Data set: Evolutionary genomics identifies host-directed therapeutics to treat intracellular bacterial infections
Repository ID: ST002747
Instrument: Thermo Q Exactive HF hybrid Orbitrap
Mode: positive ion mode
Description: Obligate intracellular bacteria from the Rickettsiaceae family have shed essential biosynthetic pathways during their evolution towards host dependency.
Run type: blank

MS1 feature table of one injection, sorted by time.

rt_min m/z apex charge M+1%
1.49 160.9692 1.5e5 - -
1.49 356.2791 1.4e5 - -
1.49 77.0390 4.0e5 - -
1.49 60.0558 9.9e4 - -
1.50 318.9075 2.5e5 - -
1.50 173.9563 1.8e5 - -
1.51 170.9609 5.1e5 - -
1.51 316.8910 4.7e5 - -
1.51 100.9322 3.6e5 - -
1.51 182.9619 2.9e5 - -
1.51 88.0215 2.7e5 - -
1.51 184.0580 1.7e5 - -
1.51 221.9936 1.6e5 - -
1.51 112.5194 1.5e5 - -
1.51 98.9721 1.4e5 - -
1.51 191.1278 1.4e5 - -
1.51 199.1692 1.4e5 - -
1.51 180.9941 1.3e5 - -
1.51 166.0861 1.3e5 - -
1.51 149.0596 1.3e5 - -
1.51 362.8022 1.3e5 - -
1.51 99.0916 1.2e5 - -
1.51 110.5218 1.4e6 - -
1.51 182.9755 1.1e6 - -
1.51 142.9911 1.0e6 - -
1.51 206.1387 8.8e5 1 14
1.51 182.9764 8.4e5 - -
1.51 215.9793 5.8e5 - -
1.51 171.9929 4.8e5 - -
1.51 319.8883 3.6e5 - -
1.51 183.0097 3.4e5 - -
1.51 145.9791 3.3e5 - -
1.51 251.1851 3.1e5 - -
1.51 196.1590 2.6e5 - -
1.51 423.7900 2.4e5 - -
1.51 92.0369 2.3e5 - -
1.51 217.9795 2.3e5 - -
1.51 317.8895 2.2e5 - -
1.51 100.9569 1.4e5 - -
1.51 115.0947 1.3e5 - -
1.51 339.9285 1.2e5 - -
1.51 146.9734 1.1e5 - -
1.51 136.1120 1.1e5 - -
1.52 176.9526 3.3e5 - -
1.52 187.9990 3.0e5 - -
1.52 279.8576 2.2e5 - -
1.52 318.3001 1.6e5 - -
1.52 87.0441 1.5e5 - -
1.52 459.8590 1.4e5 - -
1.52 172.2059 1.4e5 - -
1.52 230.0049 1.2e5 - -
1.52 178.9905 1.1e5 - -
1.53 103.9556 1.4e6 - -
1.53 149.9403 1.5e5 - -
1.53 90.0084 1.4e5 - -
1.53 337.1204 1.0e5 - -
1.53 113.1072 8.4e4 - -
1.53 123.9643 2.9e5 - -
1.53 218.1536 1.1e5 - -
1.53 118.9428 1.0e5 - -
1.54 131.9297 8.2e5 - -
1.54 214.0321 1.9e5 - -
1.55 183.0323 2.4e5 - -
1.55 497.7188 1.4e5 - -
1.55 193.1431 2.4e5 - -
1.55 227.0153 1.6e5 - -
1.55 343.9236 1.4e5 - -
1.55 85.0508 1.4e5 - -
1.55 160.0229 1.3e5 - -
1.55 166.1073 1.3e5 - -
1.56 214.0773 4.8e5 - -
1.56 214.1013 3.6e5 - -
1.56 77.0389 3.0e5 - -
1.56 114.9563 1.1e5 - -
1.56 60.0810 1.0e5 - -
1.57 227.1751 7.1e5 - -
1.57 224.9882 1.9e5 - -
1.57 90.0080 1.8e5 - -
1.57 166.0862 1.6e5 - -
1.57 146.9872 1.5e5 - -
1.57 166.9986 1.2e5 - -
1.57 140.9852 1.1e5 - -
1.57 291.2716 1.1e5 - -
1.57 175.0964 1.0e5 - -
1.57 170.0963 1.5e5 - -
1.57 324.8797 1.5e5 - -
1.57 112.5193 1.1e5 - -
1.57 445.8192 9.8e4 - -
1.57 197.0482 9.8e4 - -
1.57 156.1384 9.0e4 - -
1.58 90.0083 1.7e5 - -
1.58 254.1596 1.0e5 - -
1.59 130.5333 1.6e5 - -
1.59 102.0550 1.1e5 - -
1.59 221.9936 1.5e5 - -
1.59 197.1674 1.2e5 - -
1.59 128.0706 1.1e5 - -
1.59 185.0921 1.0e5 - -
1.60 308.8576 5.8e5 - -
1.60 196.1799 2.5e5 - -
